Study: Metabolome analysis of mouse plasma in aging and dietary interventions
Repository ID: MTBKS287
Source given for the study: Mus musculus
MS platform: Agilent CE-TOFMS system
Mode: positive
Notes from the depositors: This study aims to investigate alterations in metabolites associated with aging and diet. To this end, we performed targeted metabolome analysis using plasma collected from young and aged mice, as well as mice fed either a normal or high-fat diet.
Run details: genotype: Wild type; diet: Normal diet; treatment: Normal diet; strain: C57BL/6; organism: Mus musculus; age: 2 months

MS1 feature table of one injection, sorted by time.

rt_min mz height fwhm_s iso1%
48.98 297.245 2.7e3 11 -
48.98 164.984 2.6e3 109 -
49.01 135.028 2.6e3 3 -
49.03 65.991 9.0e3 6 -
49.05 65.902 1.0e4 6 -
49.05 457.353 3.2e3 249 -
49.06 66.024 8.8e3 13 -
49.07 153.031 7.2e3 7 -
49.07 66.709 4.2e3 5 -
49.09 66.804 3.9e3 5 -
49.10 64.017 4.0e3 116 -
49.10 66.917 3.3e3 5 -
49.10 182.033 3.2e3 17 -
49.13 297.239 2.9e3 25 -
49.16 66.371 6.3e3 10 -
49.16 66.488 5.6e3 13 -
49.16 129.033 5.5e3 483 -
49.18 425.213 6.8e3 29 -
49.19 65.864 1.1e4 4 -
49.22 68.998 6.0e3 229 -
49.23 425.220 6.7e3 9 -
49.23 66.992 3.2e3 6 -
49.25 64.984 2.7e3 6 -
49.27 67.266 2.7e3 5 -
49.27 297.239 2.7e3 4 -
49.30 68.020 4.3e3 19 -
49.31 116.996 5.6e3 13 -
49.31 162.990 4.8e3 3 -
49.31 83.149 2.6e3 17 -
49.32 182.033 3.3e3 25 -
49.33 425.213 6.4e3 15 -
49.37 66.230 8.5e3 8 -
49.37 182.038 2.9e3 5 -
49.39 66.827 3.8e3 5 -
49.41 153.031 7.0e3 22 -
49.41 97.171 4.0e3 43 -
49.41 67.030 3.2e3 7 -
49.48 55.037 1.0e4 14 -
49.48 67.237 2.9e3 7 -
49.49 425.220 6.8e3 25 -
49.49 66.662 4.4e3 7 -
49.49 66.756 4.1e3 5 -
49.51 66.794 3.8e3 3 -
49.51 66.997 3.1e3 5 -
49.51 64.019 2.8e3 5 -
49.53 67.025 3.2e3 8 -
49.58 107.069 4.0e3 12 -
49.58 64.016 3.6e3 11 -
49.59 97.173 3.8e3 6 -
49.61 65.991 9.6e3 7 -
49.65 66.206 9.3e3 5 -
49.65 83.149 2.6e3 7 -
49.66 66.277 7.3e3 6 -
49.68 66.024 9.2e3 5 -
49.68 66.230 8.4e3 5 -
49.68 67.138 4.3e3 6 -
49.68 66.771 4.0e3 5 -
49.68 297.238 2.7e3 8 -
49.69 67.304 2.6e3 7 -
49.70 65.893 1.0e4 7 -
49.70 153.035 6.0e3 5 -
49.75 64.019 3.5e3 14 -
49.76 195.116 7.6e3 27 13
49.77 162.995 3.9e3 13 -
49.77 84.962 3.1e3 19 -
49.78 425.212 6.7e3 5 -
49.78 116.996 5.4e3 18 -
49.79 297.245 2.9e3 53 -
49.80 182.038 2.9e3 5 -
49.81 66.347 6.6e3 5 -
49.82 165.014 2.6e3 35 -
49.85 65.968 9.6e3 10 -
49.85 66.230 8.8e3 11 -
49.85 66.728 4.0e3 5 -
49.86 66.653 4.6e3 5 -
49.86 116.986 4.3e3 5 -
49.86 162.990 3.6e3 5 -
49.88 66.681 4.2e3 5 -
49.89 55.037 1.1e4 7 -
49.89 107.073 3.9e3 54 -
49.90 425.219 7.1e3 12 -
49.90 66.804 3.7e3 11 -
49.91 87.080 2.9e3 25 -
49.96 66.629 4.5e3 5 -
49.98 93.092 5.0e3 6 -
50.00 64.018 3.4e3 87 -
50.02 153.035 6.8e3 15 -
50.02 66.333 6.6e3 5 -
50.02 135.027 3.4e3 81 -
50.02 182.038 3.2e3 9 -
50.03 162.995 4.4e3 9 -
50.03 297.239 2.7e3 11 -
50.06 65.944 9.9e3 12 -
50.06 385.291 2.6e3 20 -
50.08 93.053 6.0e3 45 -
50.08 93.088 4.9e3 7 -
50.13 66.371 6.5e3 7 -
50.15 66.728 4.2e3 8 -
50.20 116.996 6.2e3 43 -
50.21 65.968 9.0e3 6 -
